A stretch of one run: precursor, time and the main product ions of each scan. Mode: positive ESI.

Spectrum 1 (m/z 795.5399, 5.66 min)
strong (>30%): 795.5366
medium (5-30%): 125.0340 144.9548 145.0992 184.0724 319.1584 329.1866 347.2033 348.9697 353.2743 391.7867 409.1062 411.0815 425.7542 426.1165 429.1699 467.1907 495.9163 527.2731 540.4055 639.9976 658.6854 742.6600 757.1850 765.5345 786.5967 792.3126 792.4383

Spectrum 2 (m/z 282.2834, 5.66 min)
strong (>30%): 82.0640 85.0975 119.0821 128.1078 136.9281 139.0760 144.0955 152.9925 157.0465 177.1604 185.1514 190.9642 217.1658 223.1025 231.9612 241.0206 247.0820 257.9874 259.0883 260.0792 264.2267 267.1284

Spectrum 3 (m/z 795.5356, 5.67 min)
strong (>30%): 795.5388
medium (5-30%): 225.0918 334.1646 448.7504 527.3439 531.4446 594.9937 642.0848
weak (<5%): 142.9289 165.0550 182.1379 239.0221 309.0658 311.1535 322.1469 335.0105 345.9828 381.1436 383.1604 385.2099 519.0260 538.5292 613.2785 637.3962 645.0895 674.6077 705.1310 718.6419

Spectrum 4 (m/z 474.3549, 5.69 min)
strong (>30%): 474.3560
medium (5-30%): 100.0745 176.0439 211.1526 398.1221 410.0140 417.1485 433.2414 438.1984 441.3250 471.3845
weak (<5%): 97.1002 151.0682 154.9853 172.9546 195.0978 261.0320 291.2258 311.1880 337.2673 342.8821 362.2412 410.9695 421.3502 424.1653 424.4605 436.9470 472.2378

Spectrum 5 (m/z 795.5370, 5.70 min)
strong (>30%): 795.5366
medium (5-30%): 373.0155
weak (<5%): 89.0581 117.0874 129.1043 145.0060 162.0928 241.0806 278.9639 290.0909 313.0161 333.2028 402.3874 405.3540 411.1422 468.2870 474.9696 477.7259 523.0082 554.7495 556.2399 564.3784 594.0684 654.6270 731.7006 754.7028 792.1497 792.3113

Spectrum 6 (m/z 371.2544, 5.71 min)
strong (>30%): 235.1673 371.2563
medium (5-30%): 104.9868 107.0468 123.9241 145.1031 159.0767 163.1112 171.1149 173.0969 188.9981 206.9899 226.0757 243.9426 258.9735 280.2271 282.2777 295.1776 297.0773 300.9928 306.9185 310.1842 320.3690 337.2152 353.2434 357.0001 357.7458 369.3034

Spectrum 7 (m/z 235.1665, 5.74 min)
strong (>30%): 235.1681
medium (5-30%): 85.1011 135.0627 175.1101 192.1322 199.0740 202.0919 211.9789 214.9022

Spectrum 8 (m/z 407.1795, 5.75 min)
strong (>30%): 407.1810
medium (5-30%): 118.9188 132.0507 133.0744 192.8873 200.9500 203.1776 209.1230 215.9947 234.9370 252.0173 254.0869 254.9414 286.1729 292.2779 299.1957 321.1870 323.9641 324.8434 325.1429 341.0634 341.2262 345.2027 359.2206 367.0911 372.9407 374.0204 402.0286

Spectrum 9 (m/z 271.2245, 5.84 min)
strong (>30%): 271.2252
medium (5-30%): 83.0814 85.0979 95.0810 97.0990 101.0577 111.0819 111.1159 113.0956 121.1021 123.1156 127.0709 135.1206 139.1074 141.1287 147.1144 151.1123 151.1469 153.1249 165.1252 211.1468 219.0579 225.2192 234.9884 235.2017 236.2141 253.2191 259.0651

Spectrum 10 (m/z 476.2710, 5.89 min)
strong (>30%): 433.2255 476.2700
medium (5-30%): 308.9347 313.2715 339.2878 415.2207 416.2227 434.2315 451.7381 474.3571
weak (<5%): 84.0799 88.0376 117.0905 120.9621 133.0813 149.1311 206.9440 257.2375 337.0116 345.6577 391.1849 392.0143 419.2583 419.3500 430.1171 458.2753 473.3367 473.7655

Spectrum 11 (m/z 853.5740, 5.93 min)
strong (>30%): 853.5825
medium (5-30%): 166.0814 291.9388 384.6591 406.0699 409.9871 425.3443 573.1646 576.3312 584.9005 621.3254 711.8825 783.0691 791.1111 821.5148 841.3734
weak (<5%): 151.0264 535.2001 539.5377 546.3228 616.3393 641.1102 742.6855 783.5364 783.9216 790.9786 832.7439 850.5385

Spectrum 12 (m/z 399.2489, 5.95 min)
strong (>30%): 199.0720 299.1612 355.2184 399.2469
medium (5-30%): 101.0959 124.0705 135.0768 136.0779 144.1012 199.0448 199.1177 200.0750 214.9837 215.9944 230.8986 242.2691 254.0191 261.1018 300.1635 318.9203 337.2048 338.2036 346.0721 356.4203 356.9964 366.9590 379.0052 383.3280

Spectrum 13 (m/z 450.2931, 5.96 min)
strong (>30%): 313.2715 450.2928
medium (5-30%): 81.0691 126.1355 213.1627 216.0576 234.0393 239.2349 255.9534 262.0815 278.2855 279.2062 279.2867 280.2982 282.2764 296.2884 311.2544 313.1960 329.0161 376.2408 380.1913 383.6977 393.2375 413.2758 431.2419 436.2818 448.2361
weak (<5%): 163.1462

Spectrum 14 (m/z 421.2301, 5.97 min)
strong (>30%): 419.1830 421.2255
medium (5-30%): 141.0882 145.0921 146.9792 156.0799 171.1085 195.1017 198.9663 221.0471 221.0634 222.0559 228.9829 234.1074 258.7380 266.2654 285.1078 295.1936 305.3068 321.1436 325.1929 331.9180 337.1982 354.2278 355.2156 391.0520 393.1704 418.3405

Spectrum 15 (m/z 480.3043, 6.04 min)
strong (>30%): 339.2871 340.2940 480.3058
medium (5-30%): 81.0713 96.0872 141.0336 209.0576 256.1623 259.2120 291.2180 308.2870 310.3065 312.8659 340.2296 340.2593 340.9518 341.2930 341.9845 343.1906 393.6859 393.9745 419.2481 421.1107 433.2544 434.2291 462.3028 462.4013 463.2996

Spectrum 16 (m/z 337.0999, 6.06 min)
strong (>30%): 337.1034
medium (5-30%): 95.0861 123.0942 128.9079 163.1505 177.0714 177.1265 194.0442 219.9928 225.0704 231.1416 237.1704 239.1242 241.0824 243.0319 249.0145 272.0804 273.1016 273.1778 291.1066 312.0613 319.1270 319.3058 320.2271 320.3126 321.1143 331.2236 335.1784

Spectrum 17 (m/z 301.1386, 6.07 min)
strong (>30%): 301.1366
medium (5-30%): 156.0404 162.0876 181.1588 203.0100 212.2352 215.1861 228.9724 240.2609 245.2261 252.2565 255.9683 256.8676 272.0990 283.0807 294.9417 297.9232 298.0391 299.2517
weak (<5%): 97.9907 181.0388 245.0689 283.2784 291.8994

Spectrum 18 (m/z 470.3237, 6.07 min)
strong (>30%): 470.3262
medium (5-30%): 85.0270 94.9879 95.0470 103.0707 104.0653 123.1052 131.0844 145.1052 156.9821 183.0598 207.0392 268.8670 301.0869 315.1140 327.1999 327.2644 327.2888 329.2887 339.2796 349.1715 392.0429 401.2624 422.3471 423.3212 431.1573 451.7393 468.3006

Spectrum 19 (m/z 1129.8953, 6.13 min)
strong (>30%): 359.2928
medium (5-30%): 323.2708 341.2821 360.2952 735.5870 753.5991 754.6038
weak (<5%): 163.1473 195.1373 249.1833

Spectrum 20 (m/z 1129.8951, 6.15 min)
strong (>30%): 359.2927 753.5981
medium (5-30%): 323.2708 341.2825 360.2959 735.5876 754.6025 755.6035
weak (<5%): 149.1319 195.1375 249.1827 263.1995 361.2975 736.5928

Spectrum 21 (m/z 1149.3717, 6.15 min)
strong (>30%): 359.2948 399.2853 772.5740 773.0751 773.5759
medium (5-30%): 163.1465 341.2800 360.2931 400.2913 415.2526 433.2571 451.2734 557.4076 755.5312 756.5266 757.5472 764.0808 774.0727 774.5466 775.5762 776.5851 791.5534 792.5505 793.5540 960.7203 961.2278 961.7288 1113.8068

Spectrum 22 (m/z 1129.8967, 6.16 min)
strong (>30%): 359.2935 753.5971
medium (5-30%): 195.1369 341.2809 360.2944 735.5907 754.6019 755.6061
weak (<5%): 323.2719

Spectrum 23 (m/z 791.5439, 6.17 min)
strong (>30%): 415.2512 433.2626 451.2702 791.5443
medium (5-30%): 184.0719 397.2397 416.2553 434.2674 452.2742 469.2771
weak (<5%): 417.2567

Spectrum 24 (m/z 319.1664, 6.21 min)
strong (>30%): 84.9558 95.0815 116.0013 148.0432 169.0005 169.1020 184.1683 192.9596 248.8979 275.1517 294.9506 295.1461 305.0682 311.9172 319.1692
medium (5-30%): 250.9341 317.1709

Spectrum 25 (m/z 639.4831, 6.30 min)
strong (>30%): 339.2197 357.2309 375.2418 639.4840
medium (5-30%): 321.2063 337.1044 340.2229 358.2340 359.2324 376.2447

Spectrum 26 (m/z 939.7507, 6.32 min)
strong (>30%): 339.2196 357.2301 639.4849 640.4883
medium (5-30%): 321.2098 340.2222 345.2369 358.2333 375.2409 641.4905

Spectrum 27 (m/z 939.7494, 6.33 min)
strong (>30%): 339.2196 357.2298 639.4844 640.4879
medium (5-30%): 321.2097 340.2222 345.2363 358.2329 375.2404 641.4889

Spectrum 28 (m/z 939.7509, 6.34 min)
strong (>30%): 339.2198 357.2299 639.4851 640.4881
medium (5-30%): 321.2084 340.2241 345.2367 358.2323 375.2409 641.4929

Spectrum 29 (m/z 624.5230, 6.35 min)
strong (>30%): 323.2547 622.0261
medium (5-30%): 324.2583
weak (<5%): 540.0020

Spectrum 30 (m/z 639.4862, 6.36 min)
strong (>30%): 339.2195 357.2297 639.4857
medium (5-30%): 321.2085 340.2249 358.2339 375.2375 376.2444
weak (<5%): 322.2154 341.2228

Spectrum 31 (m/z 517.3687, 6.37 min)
strong (>30%): 517.3666
weak (<5%): 191.0529 221.1469 223.0956 235.8690 240.0332 259.0615 281.0110 306.1362 321.2226 339.1822 340.1572 373.2742 375.1659 375.2356 399.0775 413.0528 440.7974 447.1506 447.2292 455.9907 456.1442 459.2245 481.2618 482.0666 489.1695 502.2807 506.4897

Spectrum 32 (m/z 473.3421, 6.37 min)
strong (>30%): 473.3414
medium (5-30%): 339.2230 471.2978
weak (<5%): 95.0841 99.0799 111.0414 119.0834 174.0253 215.0573 217.1855 246.9994 284.2565 299.2557 313.2086 317.1409 318.1030 331.2193 346.8795 375.1595 375.2284 407.9085 417.2390 417.2701 430.2532 450.7144 468.8463 470.3120 471.3373

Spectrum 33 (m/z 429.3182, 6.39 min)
strong (>30%): 429.3192
medium (5-30%): 309.0323 338.1759 341.2273 345.2394 358.2300 395.2926 427.3441
weak (<5%): 111.0161 137.1330 144.0899 159.1083 165.0704 201.0433 204.9035 237.0202 292.2625 317.1415 339.2080 361.1493 375.1248 376.0642 379.2962 390.4154 409.3444 415.1898 425.1645 427.2859

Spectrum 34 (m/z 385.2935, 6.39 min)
strong (>30%): 385.2901
medium (5-30%): 81.0706 116.0738 125.0777 145.0788 165.1577 191.0052 199.0267 278.8565 339.2218 345.2376 357.2372 367.3097 367.3338
weak (<5%): 82.9436 169.1578 212.9341 226.9715 272.1551 293.2779 312.9230 323.2421 326.9102 328.1443 337.1981 340.2056 358.2329 375.2546

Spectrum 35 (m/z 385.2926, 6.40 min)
strong (>30%): 385.2920
medium (5-30%): 82.9444 84.0845 126.8573 134.9935 140.0511 149.1318 161.1380 166.0622 185.1313 212.9159 241.2201 257.9742 279.2827 297.2569 313.0849 331.1890 343.2209 345.0858 350.3868 355.8026 357.2222 363.0514 363.2531 367.3052 368.8922 373.2234 375.2479

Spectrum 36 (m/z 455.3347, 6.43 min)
strong (>30%): 455.3281
medium (5-30%): 95.0826 95.9447 164.0845 197.1003 207.9398 215.0702 216.0541 233.2627 280.3016 284.0799 313.2708 314.2706 314.9887 357.2465 366.0891 385.6738 396.3160 403.9012 408.4117 408.8159 411.3214 415.1798 434.2953 436.2879 437.2116 444.2664 445.3417

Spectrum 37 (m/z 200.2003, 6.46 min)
strong (>30%): 200.1992
medium (5-30%): 85.0756 97.0964 128.9488 140.0708 141.9366 177.9544 179.0048 179.1219
weak (<5%): 84.0807 95.0872

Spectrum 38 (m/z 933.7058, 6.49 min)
strong (>30%): 343.2202 355.2148 373.2239 635.4532 636.4564
medium (5-30%): 337.2050 356.2198 374.2285 637.4594

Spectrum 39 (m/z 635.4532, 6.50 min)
strong (>30%): 355.2135 373.2240 635.4521
medium (5-30%): 337.1030 337.2061 343.2211 356.2201 374.2305
weak (<5%): 355.1641

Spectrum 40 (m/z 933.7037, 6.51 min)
strong (>30%): 343.2206 355.2137 635.4553 636.4578
medium (5-30%): 337.2073 356.2193 373.2256 374.2269 637.4586

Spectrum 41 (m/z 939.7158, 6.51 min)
strong (>30%): 343.2209 641.4693
medium (5-30%): 344.2265 355.2158 373.2281 635.4613 636.4559 637.4578 642.4656

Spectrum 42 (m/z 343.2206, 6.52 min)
strong (>30%): 343.2211
medium (5-30%): 114.0170 170.0394 184.0765 203.1364 212.1518 253.0467 255.0998 261.9043 274.9531 276.9345 277.2487 301.1339 341.2601
weak (<5%): 151.0726 164.0772 321.1717

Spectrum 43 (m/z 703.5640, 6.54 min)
strong (>30%): 184.0722 703.5679
medium (5-30%): 159.0022 166.0946 203.1713 379.1867 517.7726 644.0101
weak (<5%): 248.9615 337.2041 498.2110 504.5170 643.9321 685.3468

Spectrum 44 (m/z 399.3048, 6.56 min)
strong (>30%): 399.3046
medium (5-30%): 80.9471 85.0286 150.8947 155.0649 173.1354 185.1308 199.0364 246.9179 264.2755 295.9685 299.1592 311.0112 313.1591 321.0701 331.2245 339.1926 339.9709 344.2071 357.2281 358.6627 361.2203 363.2980 367.0056 380.7723 390.0110 397.2854 397.7652

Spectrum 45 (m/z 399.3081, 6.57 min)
strong (>30%): 399.3135
medium (5-30%): 91.0510 109.0966 115.9563 116.0678 123.1155 126.0922 134.9922 154.9966 159.9686 214.0127 229.9521 233.1052 252.0904 283.1554 283.2414 321.3299 337.2025 338.1872 342.0442 354.0741 355.2045 356.2195 357.1729 357.2347 360.9516 375.2369 397.1876

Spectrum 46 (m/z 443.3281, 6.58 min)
strong (>30%): 147.1085 165.0904 202.0145 373.2427 423.3415
medium (5-30%): 84.0427 113.0044 136.0750 158.8429 171.0012 241.9175 261.0221 263.2059 320.8649 339.7899 341.2432 344.2021 360.2077 365.1610 365.7843 369.1753 398.4646 399.2568 406.3936 427.3423 434.2557 441.3277 441.3845

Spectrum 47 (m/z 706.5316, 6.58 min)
strong (>30%): 184.0739
medium (5-30%): 703.5781 704.5774 704.7140 706.5310
weak (<5%): 186.0760 199.1041 338.1095 430.0422 643.9935 645.0100

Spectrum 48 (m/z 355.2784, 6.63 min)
strong (>30%): 355.2810
medium (5-30%): 75.0257 79.0204 131.0624 144.8890 277.0708 279.1479 345.1086
weak (<5%): 153.0635 168.0178 271.1440 276.1468 282.0362 308.8983 309.0464 331.3014 337.2899 343.1921 351.8145 352.2979

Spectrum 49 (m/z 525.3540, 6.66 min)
strong (>30%): 341.3067 421.2682 525.3514
medium (5-30%): 88.0416 93.0614 121.0965 151.1536 163.1150 167.1760 186.0001 290.8930 303.6731 309.2110 327.1980 328.2026 340.2948 342.3139 387.2324 389.1702 422.2750 445.2376 457.1751 458.9462 490.4516 498.0304 508.2776 509.4203 522.5762

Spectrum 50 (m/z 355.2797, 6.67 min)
strong (>30%): 355.2816
medium (5-30%): 75.0232 83.0846 95.0122 95.0844 96.0872 119.0831 133.0958 136.9307 137.1321 151.1462 189.1608 236.1507 250.0695 264.9564 278.9197 288.0488 312.2869 314.1620 325.3365 331.2962 337.2759 339.3525
weak (<5%): 91.0562 246.2226 267.9345 290.8829 333.2706

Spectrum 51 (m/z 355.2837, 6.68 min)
strong (>30%): 355.2809
medium (5-30%): 80.9468 83.0854 130.0050 135.1191 149.0934 159.1124 162.0366 164.1534 175.1456 180.9306 219.9921 223.0765 245.2247 264.9318 270.8813 274.9694 288.9287 291.0265 291.8776 301.1344 309.0939 331.0585 331.3132 332.3158 337.2760 349.2815 353.2733

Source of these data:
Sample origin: Homo sapiens
Mass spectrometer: impact
Time: day 6
Extract: ethanol-water (9:1)
Method: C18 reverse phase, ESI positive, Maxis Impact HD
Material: feces
Clinical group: healthy
Project: Malawi Legume Study
